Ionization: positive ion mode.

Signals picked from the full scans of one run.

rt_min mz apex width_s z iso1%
5.03 369.112 7.8e3 2 2 38
5.04 485.266 2.0e4 2 1 24
5.05 97.991 3.2e4 60 - -
5.06 200.237 6.8e4 2 1 12
5.07 743.221 1.2e5 3 1 32
5.07 361.126 3.8e4 3 2 35
5.07 362.123 2.7e4 3 2 35
5.07 721.238 1.2e4 3 1 70
5.07 759.196 9.5e3 3 1 38
5.07 720.230 8.5e3 3 - -
5.07 255.945 9.8e3 10 - -
5.09 288.287 2.1e4 2 - -
5.09 375.213 9.3e3 3 1 22
5.09 123.040 9.6e3 104 - -
5.11 535.205 4.1e4 3 1 21
5.11 318.107 1.2e4 4 - -
5.11 128.950 1.2e4 60 - -
5.13 416.350 1.7e4 3 1 28
5.17 130.966 2.2e4 60 - -
5.19 356.278 2.6e4 3 1 20
5.20 375.213 1.8e4 3 1 18
5.21 453.336 6.8e4 2 1 27
5.21 647.378 5.1e4 2 1 34
5.21 228.267 2.2e4 3 1 16
5.21 407.240 1.6e4 3 1 21
5.21 669.358 1.2e4 2 1 35
5.21 363.678 9.5e3 3 2 52
5.22 230.246 2.4e4 2 1 14
5.26 355.262 1.6e4 3 - -
5.26 184.002 1.0e4 103 - -
5.32 280.263 4.1e4 2 1 17
5.33 387.323 4.9e4 3 1 18
5.41 551.302 2.3e4 7 1 31
5.42 437.192 2.0e4 3 1 20
5.43 268.264 1.1e4 2 - -
5.44 429.368 2.1e4 3 1 24
5.44 346.197 1.6e4 3 1 20
5.45 475.221 1.1e5 3 1 17
5.45 459.465 2.0e4 2 - -
5.49 413.337 6.2e4 2 1 21
5.49 335.219 9.4e3 4 1 22
5.50 337.234 7.9e3 3 1 18
5.50 302.305 3.2e4 3 1 19
5.50 112.977 1.3e4 98 - -
5.50 468.309 1.2e4 2 1 24
5.51 279.096 1.7e4 3 - -
5.51 225.090 1.1e4 2 - -
5.52 214.089 4.3e4 103 - -
5.52 255.945 1.1e4 30 - -
5.52 140.999 1.0e4 60 - -
5.52 391.244 1.3e4 5 1 24
5.52 539.209 1.1e4 2 1 23
5.53 110.009 1.3e4 117 - -
5.54 357.279 3.2e4 3 1 25
5.54 318.298 7.8e3 3 1 19
5.55 272.200 1.2e4 3 - -
5.57 359.217 1.7e4 3 1 20
5.58 239.966 7.4e3 51 - -
5.58 335.218 9.8e3 3 1 18
5.59 455.382 8.0e3 3 1 28
5.61 359.239 6.9e4 3 1 16
5.62 354.284 9.0e4 3 1 14
5.62 175.133 7.7e3 3 - -
5.62 382.317 1.3e4 3 - -
5.63 253.633 3.2e4 3 2 27
5.63 104.106 3.0e4 3 1 6
5.63 552.259 7.9e3 3 1 34
5.63 490.289 1.8e4 3 1 25
5.64 227.636 1.3e4 3 - -
5.64 263.201 2.6e4 2 - -
5.64 227.633 1.5e4 3 - -
5.64 472.274 1.2e4 3 1 25
5.64 431.245 9.8e3 3 - -
5.64 339.268 9.5e3 3 1 26
5.64 237.140 8.2e3 3 - -
5.64 477.252 7.6e3 3 - -
5.67 518.323 1.2e4 3 1 26
5.69 228.267 1.5e4 2 - -
5.72 284.292 2.1e4 3 1 15
5.72 300.289 2.8e4 3 - -
5.72 322.270 1.3e4 2 1 19
5.72 266.284 7.6e3 3 - -
5.73 359.220 8.5e3 2 1 22
5.74 149.059 2.3e4 3 1 11
5.74 118.064 1.5e4 92 - -
5.76 353.129 5.4e4 3 2 36
5.76 354.126 3.9e4 3 2 30
5.76 705.244 3.7e4 3 1 47
5.76 743.200 1.4e4 3 1 32
5.76 416.336 1.3e4 3 1 24
5.76 704.232 8.0e3 3 - -
5.76 512.333 7.8e3 3 1 27
5.77 410.268 1.8e4 3 1 20
5.77 454.325 1.6e4 3 1 23
5.77 410.264 2.0e4 3 1 18
5.77 454.330 1.7e4 3 1 22
5.78 242.285 2.8e4 3 1 16
5.80 578.274 7.7e3 9 1 36
5.81 266.638 4.1e4 10 2 26
5.81 372.309 1.8e4 2 1 20
